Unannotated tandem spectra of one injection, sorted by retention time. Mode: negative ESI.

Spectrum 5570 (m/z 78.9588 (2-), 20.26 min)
78.9588:100

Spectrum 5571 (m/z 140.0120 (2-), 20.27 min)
59.0133:12 78.9588:100 140.0119:8

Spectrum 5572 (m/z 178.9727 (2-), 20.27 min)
78.9587:23 96.9696:100

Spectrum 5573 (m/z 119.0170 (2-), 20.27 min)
59.0133:3 60.9746:3 76.9697:35 91.6319:3 94.9806:11 101.0064:3 117.0015:3 119.0170:100 137.0276:2

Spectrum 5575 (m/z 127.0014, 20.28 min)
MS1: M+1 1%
59.0133:100 83.0499:12 85.0293:4

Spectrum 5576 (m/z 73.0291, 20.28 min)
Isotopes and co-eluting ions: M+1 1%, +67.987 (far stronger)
65.9402:1 68.0070:1 73.0291:100

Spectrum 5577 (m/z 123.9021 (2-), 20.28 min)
79.9570:1 123.9021:100

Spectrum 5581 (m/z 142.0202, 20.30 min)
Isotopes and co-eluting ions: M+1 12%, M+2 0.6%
59.0133:100 60.0167:95

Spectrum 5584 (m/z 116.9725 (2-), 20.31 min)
59.0133:14 73.0291:100 99.0088:8

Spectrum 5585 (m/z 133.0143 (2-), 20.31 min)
71.0135:40 72.9927:9 89.0242:7 115.0037:100 133.0143:52

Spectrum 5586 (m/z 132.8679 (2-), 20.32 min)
71.0135:36 72.9928:8 89.0243:7 115.0037:85 132.8680:100

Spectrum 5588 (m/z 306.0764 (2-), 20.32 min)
58.0292:5 59.0133:14 74.0244:17 86.0246:9 99.0564:19 127.0513:4 128.0354:56 141.0170:6 141.0671:5 142.0205:5 143.0463:100 145.0620:4 146.0461:8 153.0668:9 160.0075:16 166.0986:6 167.0464:7 177.0342:6 179.0461:16 210.0885:19 254.0784:5 272.0892:5

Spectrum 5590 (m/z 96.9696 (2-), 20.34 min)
78.9588:100 96.9696:23

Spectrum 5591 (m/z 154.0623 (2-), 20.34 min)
67.0297:2 72.0087:5 78.9587:8 80.0377:3 81.0455:4 93.0457:27 108.0567:5 109.0407:2 110.0724:10 118.0411:1 136.0517:8 137.0357:27 154.0623:100

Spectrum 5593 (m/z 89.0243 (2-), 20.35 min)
56.3667:1 59.0132:2 62.9667:1 71.0134:3 75.8386:1 82.8205:1 87.0086:2 89.0243:100 91.6322:2 91.6348:1 109.4640:1

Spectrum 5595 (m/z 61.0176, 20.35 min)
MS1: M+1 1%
60.9926:1 61.0176:100

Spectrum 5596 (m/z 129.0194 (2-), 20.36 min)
59.0133:6 85.0293:100 85.0655:5 111.0452:4 129.0195:10

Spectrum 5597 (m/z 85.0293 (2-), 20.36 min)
61.4233:2 62.8241:2 65.6909:2 67.9975:2 70.1541:2 74.9517:2 85.0293:100 87.0480:2 91.6329:3 93.5760:2 93.5810:2

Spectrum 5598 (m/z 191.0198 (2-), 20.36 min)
57.0340:5 85.0293:31 87.0086:45 111.0088:100 129.0194:8 191.0199:9

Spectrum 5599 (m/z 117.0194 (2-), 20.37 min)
59.0132:5 73.0291:100 99.0087:9 117.0194:29

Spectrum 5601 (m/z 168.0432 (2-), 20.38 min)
78.9588:100 168.0432:5

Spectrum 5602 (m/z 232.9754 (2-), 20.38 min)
59.0133:100 188.9857:7

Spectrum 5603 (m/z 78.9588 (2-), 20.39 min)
78.9588:100

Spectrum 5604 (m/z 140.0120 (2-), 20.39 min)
59.0133:5 78.9588:100 140.0119:9

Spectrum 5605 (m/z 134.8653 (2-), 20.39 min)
75.0085:3 117.0080:1 134.8655:100

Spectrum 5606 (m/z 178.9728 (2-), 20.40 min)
78.9588:23 96.9696:100

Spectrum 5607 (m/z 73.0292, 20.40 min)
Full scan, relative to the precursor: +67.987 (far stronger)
72.9928:5 73.0291:100

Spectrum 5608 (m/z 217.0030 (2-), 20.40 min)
59.0133:100 96.9696:5 174.9926:44 217.0032:10

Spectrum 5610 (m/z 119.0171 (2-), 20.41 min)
59.0132:2 60.9746:4 76.9697:38 94.9805:11 101.0066:4 119.0170:100 137.0276:2

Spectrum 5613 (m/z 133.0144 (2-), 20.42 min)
71.0135:40 72.9927:10 89.0243:7 115.0037:100 133.0143:49

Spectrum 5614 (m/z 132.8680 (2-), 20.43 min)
71.0134:42 72.9927:11 89.0243:8 115.0037:100 132.8680:57

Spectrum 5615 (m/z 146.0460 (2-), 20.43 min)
102.0561:100 128.0354:56 146.0460:55

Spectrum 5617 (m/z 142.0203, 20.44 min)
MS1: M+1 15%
59.0133:90 60.0167:100 80.9631:6

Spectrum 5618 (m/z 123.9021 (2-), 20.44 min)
123.9022:100 124.0075:2 124.0403:1

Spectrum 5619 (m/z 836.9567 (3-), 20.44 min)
262.0932:9 290.0883:100 291.0919:9 306.1198:14 424.1464:11 655.2250:13 715.2437:7 1769.6100:13 1770.6108:9

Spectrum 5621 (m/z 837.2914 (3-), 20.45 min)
179.0563:5 262.0936:6 290.0883:100 291.0919:10 306.1190:14 424.1468:12 655.2211:13 656.2261:7 715.2454:5 961.3219:5 1030.3658:4 1038.3639:7 1039.3679:6 1769.6106:16 1770.6165:12 1771.6058:5 1829.6249:6 1830.6321:7

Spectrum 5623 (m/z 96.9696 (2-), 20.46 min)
78.9587:100 96.9696:23

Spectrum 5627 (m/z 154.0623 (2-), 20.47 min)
67.0297:3 72.0087:4 78.9588:11 80.0377:2 81.0456:4 93.0457:25 96.9695:1 108.0568:5 109.0408:3 110.0724:10 118.0411:1 136.0517:8 137.0357:27 154.0623:100

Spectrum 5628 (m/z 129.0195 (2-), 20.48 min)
57.0339:4 59.0133:5 85.0293:100 85.0656:5 91.6323:8 129.0195:9

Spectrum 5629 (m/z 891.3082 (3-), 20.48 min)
262.0931:5 290.0883:100 291.0918:11 364.1256:5 424.1465:23 425.1493:4 655.2227:15 715.2462:8 1200.4156:6 1201.4204:4 1931.6476:11 1932.6528:10 1933.6609:4 1991.6678:7 1992.6683:7

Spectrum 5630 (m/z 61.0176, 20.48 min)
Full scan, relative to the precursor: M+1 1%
61.0176:100

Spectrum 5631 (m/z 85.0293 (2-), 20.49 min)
50.0646:2 51.1300:1 60.1651:1 62.5050:1 62.6661:1 62.9608:2 67.4638:2 68.8883:1 85.0293:100 102.2120:2

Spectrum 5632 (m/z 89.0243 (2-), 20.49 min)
57.1883:1 59.0132:2 60.9924:1 62.7675:1 62.8302:1 67.6491:1 71.0134:4 87.0087:1 89.0243:100 95.5046:1

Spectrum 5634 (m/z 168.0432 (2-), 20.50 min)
78.9588:100 168.0432:5

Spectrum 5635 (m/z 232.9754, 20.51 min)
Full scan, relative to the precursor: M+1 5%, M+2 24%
59.0133:100 188.9857:7

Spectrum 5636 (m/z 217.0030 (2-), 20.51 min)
59.0133:100 174.9926:45 217.0031:10

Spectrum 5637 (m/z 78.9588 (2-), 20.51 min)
62.9636:1 78.9587:100

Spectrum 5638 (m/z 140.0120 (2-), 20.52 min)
78.9588:100 140.0119:10

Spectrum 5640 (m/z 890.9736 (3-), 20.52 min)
262.0933:5 290.0883:100 291.0916:7 408.1512:4 424.1463:21 655.2224:18 715.2438:8 748.2571:6 1200.4172:10 1931.6488:18 1932.6558:10 1973.6509:5 1991.6613:9 1992.6577:6

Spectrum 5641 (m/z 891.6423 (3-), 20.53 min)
202.0721:5 244.0827:4 262.0934:4 290.0883:100 291.0919:16 424.1465:22 425.1496:5 655.2225:17 656.2241:5 715.2446:8 748.2598:5 1200.4163:8 1201.4191:6 1931.6473:6 1932.6522:15 1933.6576:8 1974.6699:5 1991.6534:5 1992.6659:7 1993.6532:5

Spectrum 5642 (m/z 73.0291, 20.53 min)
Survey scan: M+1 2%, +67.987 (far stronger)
50.9517:1 73.0291:100

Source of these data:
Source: Mus musculus
MS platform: Thermo Exactive Plus Orbitrap
Run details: method: HILIC, negative mode; time: 9 h; material: bone marrow-derived macrophages; genotype: wild type; treatment: LPS; chromatography: HILIC; XBridge BEH Amide (150 x 2.1mm, 2.5um)
Data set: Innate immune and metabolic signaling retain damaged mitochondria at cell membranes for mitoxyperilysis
